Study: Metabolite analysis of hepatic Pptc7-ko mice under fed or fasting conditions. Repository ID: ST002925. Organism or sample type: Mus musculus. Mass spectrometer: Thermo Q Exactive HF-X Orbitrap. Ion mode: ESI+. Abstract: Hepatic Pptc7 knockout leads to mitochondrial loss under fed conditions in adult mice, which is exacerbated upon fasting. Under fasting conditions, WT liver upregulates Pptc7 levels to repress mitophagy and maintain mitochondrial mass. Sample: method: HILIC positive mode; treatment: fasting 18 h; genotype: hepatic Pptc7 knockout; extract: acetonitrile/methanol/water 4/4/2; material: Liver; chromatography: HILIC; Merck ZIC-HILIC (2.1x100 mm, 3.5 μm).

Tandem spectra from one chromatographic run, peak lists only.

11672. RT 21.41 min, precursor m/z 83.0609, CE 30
vs above 50% of base peak: 83.061 | w below 4%: 55.055 / 56.050

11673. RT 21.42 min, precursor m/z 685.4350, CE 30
vs above 50% of base peak: 685.435 | w below 4%: 670.411

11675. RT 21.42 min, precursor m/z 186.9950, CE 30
vs above 50% of base peak: 104.993

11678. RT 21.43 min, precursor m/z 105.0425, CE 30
vs above 50% of base peak: 59.894 / 92.085 / 92.869

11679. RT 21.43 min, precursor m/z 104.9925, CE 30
vs above 50% of base peak: 64.041 / 70.997 / 97.947

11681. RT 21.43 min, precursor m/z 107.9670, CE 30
vs above 50% of base peak: 81.045 | s 15-50%: 55.949 / 63.996 / 94.115

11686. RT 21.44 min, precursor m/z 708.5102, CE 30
vs above 50% of base peak: 495.265 | s 15-50%: 551.328 | m 4-15%: 439.203 / 607.390

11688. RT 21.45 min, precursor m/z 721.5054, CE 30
vs above 50% of base peak: 59.061

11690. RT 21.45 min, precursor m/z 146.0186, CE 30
vs above 50% of base peak: 56.050 / 57.034 | s 15-50%: 64.063 / 76.021 / 97.925 / 100.852

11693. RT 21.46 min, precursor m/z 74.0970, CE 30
vs above 50% of base peak: 74.097 | m 4-15%: 56.050 / 57.034 / 57.045 | w below 4%: 70.066

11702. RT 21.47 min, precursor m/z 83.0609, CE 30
vs above 50% of base peak: 83.061 | w below 4%: 55.055 / 56.050

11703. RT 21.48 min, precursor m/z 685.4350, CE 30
vs above 50% of base peak: 685.435 | w below 4%: 670.414

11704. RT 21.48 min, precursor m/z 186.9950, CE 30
vs above 50% of base peak: 104.993

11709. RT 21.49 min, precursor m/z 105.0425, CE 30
vs above 50% of base peak: 56.020 / 61.957 / 72.000 / 81.093

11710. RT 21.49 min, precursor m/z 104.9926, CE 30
vs above 50% of base peak: 56.914 / 61.991

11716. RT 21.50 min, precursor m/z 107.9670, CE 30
vs above 50% of base peak: 80.050 / 81.045 | s 15-50%: 51.043 / 57.890 / 90.928 / 96.123

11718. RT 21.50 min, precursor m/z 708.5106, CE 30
vs above 50% of base peak: 495.265 / 551.327 | s 15-50%: 439.202 | m 4-15%: 607.390

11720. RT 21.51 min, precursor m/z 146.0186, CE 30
vs above 50% of base peak: 57.034 / 78.025 / 82.939 / 105.932

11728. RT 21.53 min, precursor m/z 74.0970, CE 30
vs above 50% of base peak: 74.097 | m 4-15%: 56.050 / 57.034 / 57.045

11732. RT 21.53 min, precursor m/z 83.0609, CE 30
vs above 50% of base peak: 83.061 | m 4-15%: 56.050

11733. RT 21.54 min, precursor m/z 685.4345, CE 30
vs above 50% of base peak: 685.435 | w below 4%: 670.413

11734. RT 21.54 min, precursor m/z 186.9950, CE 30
vs above 50% of base peak: 104.993

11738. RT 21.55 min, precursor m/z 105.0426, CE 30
vs above 50% of base peak: 51.926 / 57.251 / 65.611 / 67.257 / 88.702 / 93.389

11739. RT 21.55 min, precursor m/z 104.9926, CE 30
vs above 50% of base peak: 51.240 / 57.610 / 59.762 / 65.509 / 65.864 / 68.432 / 79.559 / 93.683 / 96.443 / 98.098

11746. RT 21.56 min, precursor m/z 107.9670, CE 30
vs above 50% of base peak: 81.045 | s 15-50%: 80.050 / 107.967

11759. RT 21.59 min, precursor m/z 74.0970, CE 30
vs above 50% of base peak: 74.097 | m 4-15%: 56.050 / 57.034 / 57.045 | w below 4%: 70.066

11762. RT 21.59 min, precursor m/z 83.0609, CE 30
vs above 50% of base peak: 83.061 | m 4-15%: 56.050

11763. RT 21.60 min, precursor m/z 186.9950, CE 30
vs above 50% of base peak: 104.993

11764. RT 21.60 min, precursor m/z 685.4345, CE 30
vs above 50% of base peak: 685.435 | w below 4%: 670.412

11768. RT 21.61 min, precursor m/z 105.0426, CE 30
vs above 50% of base peak: 53.497 / 53.880 / 58.821 / 60.567 / 62.826 / 63.189 / 93.828

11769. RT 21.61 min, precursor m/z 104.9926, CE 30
vs above 50% of base peak: 50.252 / 53.562 / 59.512 / 61.618 / 61.620 / 62.611 / 65.494 / 79.924

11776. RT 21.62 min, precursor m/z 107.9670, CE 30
vs above 50% of base peak: 81.045 | s 15-50%: 80.050 / 90.996

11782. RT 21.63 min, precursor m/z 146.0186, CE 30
vs above 50% of base peak: 57.034 / 86.060 / 137.029

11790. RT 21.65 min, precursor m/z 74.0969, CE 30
vs above 50% of base peak: 74.097 | s 15-50%: 56.050 | m 4-15%: 57.034 / 57.045 | w below 4%: 70.066

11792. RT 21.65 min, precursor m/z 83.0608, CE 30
vs above 50% of base peak: 83.061 | w below 4%: 56.050

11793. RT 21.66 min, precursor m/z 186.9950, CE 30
vs above 50% of base peak: 104.993

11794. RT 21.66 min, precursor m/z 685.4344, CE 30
vs above 50% of base peak: 685.435 | w below 4%: 670.412

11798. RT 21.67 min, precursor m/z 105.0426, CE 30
vs above 50% of base peak: 50.966 / 53.002 / 54.935 / 103.064

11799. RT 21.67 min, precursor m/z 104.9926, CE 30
vs above 50% of base peak: 61.399 / 66.290 / 66.430 / 81.198 / 88.501

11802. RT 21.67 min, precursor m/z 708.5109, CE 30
vs above 50% of base peak: 495.265 / 551.328 | s 15-50%: 439.203 | m 4-15%: 607.390

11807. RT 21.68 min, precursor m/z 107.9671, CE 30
vs above 50% of base peak: 67.013 / 80.050 / 81.045 | s 15-50%: 64.995

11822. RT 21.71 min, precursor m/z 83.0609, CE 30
vs above 50% of base peak: 83.061 | w below 4%: 56.050

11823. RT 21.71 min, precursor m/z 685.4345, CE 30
vs above 50% of base peak: 685.435 | w below 4%: 670.411

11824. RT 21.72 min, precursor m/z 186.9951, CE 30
vs above 50% of base peak: 104.993

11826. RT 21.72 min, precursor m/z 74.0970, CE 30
vs above 50% of base peak: 74.097 | m 4-15%: 56.050 / 57.034 / 57.045 | w below 4%: 70.066

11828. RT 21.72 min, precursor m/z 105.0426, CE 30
vs above 50% of base peak: 50.724 / 59.348 / 60.082 / 73.898 / 77.518 / 79.182

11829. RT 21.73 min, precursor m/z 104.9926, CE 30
vs above 50% of base peak: 99.095 / 103.022

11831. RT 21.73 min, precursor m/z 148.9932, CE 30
vs above 50% of base peak: 121.028 | s 15-50%: 101.930 / 108.045 / 115.970 / 118.837 / 134.170

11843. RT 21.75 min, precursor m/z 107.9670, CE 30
vs above 50% of base peak: 81.045 / 81.057 / 90.029 / 98.924 / 107.967

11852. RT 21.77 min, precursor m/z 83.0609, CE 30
vs above 50% of base peak: 83.061 | w below 4%: 55.055 / 56.050

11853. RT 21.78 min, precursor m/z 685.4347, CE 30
vs above 50% of base peak: 685.435 | w below 4%: 670.410

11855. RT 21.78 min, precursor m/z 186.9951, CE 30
vs above 50% of base peak: 104.993

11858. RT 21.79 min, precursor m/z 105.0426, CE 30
vs above 50% of base peak: 61.085 / 92.091

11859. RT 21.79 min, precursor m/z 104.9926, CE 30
vs above 50% of base peak: 92.987 / 93.872 / 103.054

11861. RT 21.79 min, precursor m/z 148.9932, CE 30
vs above 50% of base peak: 121.028 | s 15-50%: 51.897 / 61.890 / 124.147

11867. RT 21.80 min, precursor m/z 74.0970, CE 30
vs above 50% of base peak: 74.097 | s 15-50%: 56.050 / 57.045 | m 4-15%: 57.034 | w below 4%: 70.066

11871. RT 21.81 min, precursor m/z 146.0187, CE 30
vs above 50% of base peak: 59.889 / 60.962 / 121.118

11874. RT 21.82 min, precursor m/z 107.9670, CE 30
vs above 50% of base peak: 80.050 / 81.045 | s 15-50%: 86.040 / 97.013 / 101.050 / 105.996

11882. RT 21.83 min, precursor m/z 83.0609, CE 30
vs above 50% of base peak: 83.061 | m 4-15%: 56.050

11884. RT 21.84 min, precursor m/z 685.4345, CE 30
vs above 50% of base peak: 685.435 | w below 4%: 670.413

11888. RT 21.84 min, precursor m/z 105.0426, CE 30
vs above 50% of base peak: 55.046 / 60.081 / 61.085 / 98.081

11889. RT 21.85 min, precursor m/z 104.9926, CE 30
vs above 50% of base peak: 60.081 / 61.085 / 63.010 / 78.030 / 79.982 / 98.021

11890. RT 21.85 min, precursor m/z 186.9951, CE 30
vs above 50% of base peak: 104.993

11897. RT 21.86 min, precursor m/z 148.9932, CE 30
vs above 50% of base peak: 121.028 | s 15-50%: 65.039 / 107.967 / 108.045

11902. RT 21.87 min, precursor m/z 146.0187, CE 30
vs above 50% of base peak: 117.936 / 135.132

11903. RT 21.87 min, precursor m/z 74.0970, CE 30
vs above 50% of base peak: 74.097 | s 15-50%: 56.050 / 57.045 | m 4-15%: 57.034 | w below 4%: 58.066 / 59.074 / 70.066

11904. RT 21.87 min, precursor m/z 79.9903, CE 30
vs above 50% of base peak: 53.039 | s 15-50%: 52.984

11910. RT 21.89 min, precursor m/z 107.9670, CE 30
vs above 50% of base peak: 81.045 / 101.137

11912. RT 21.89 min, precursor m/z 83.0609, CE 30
vs above 50% of base peak: 83.061 | w below 4%: 55.055 / 56.050

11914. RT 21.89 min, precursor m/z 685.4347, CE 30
vs above 50% of base peak: 685.435 | w below 4%: 670.414

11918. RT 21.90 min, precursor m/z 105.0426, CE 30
vs above 50% of base peak: 57.976 / 60.081 / 61.085 / 67.965 / 71.930

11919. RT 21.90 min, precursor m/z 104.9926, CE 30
vs above 50% of base peak: 61.085 | s 15-50%: 51.057 / 52.987 / 60.081 / 69.027 / 79.037

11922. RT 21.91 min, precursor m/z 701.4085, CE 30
vs above 50% of base peak: 701.417 | s 15-50%: 300.091 | m 4-15%: 107.941 / 149.909 / 185.921 / 191.002 / 229.905 / 247.226 / 247.857 / 260.111 / 348.867 / 672.273

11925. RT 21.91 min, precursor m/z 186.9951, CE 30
vs above 50% of base peak: 104.993
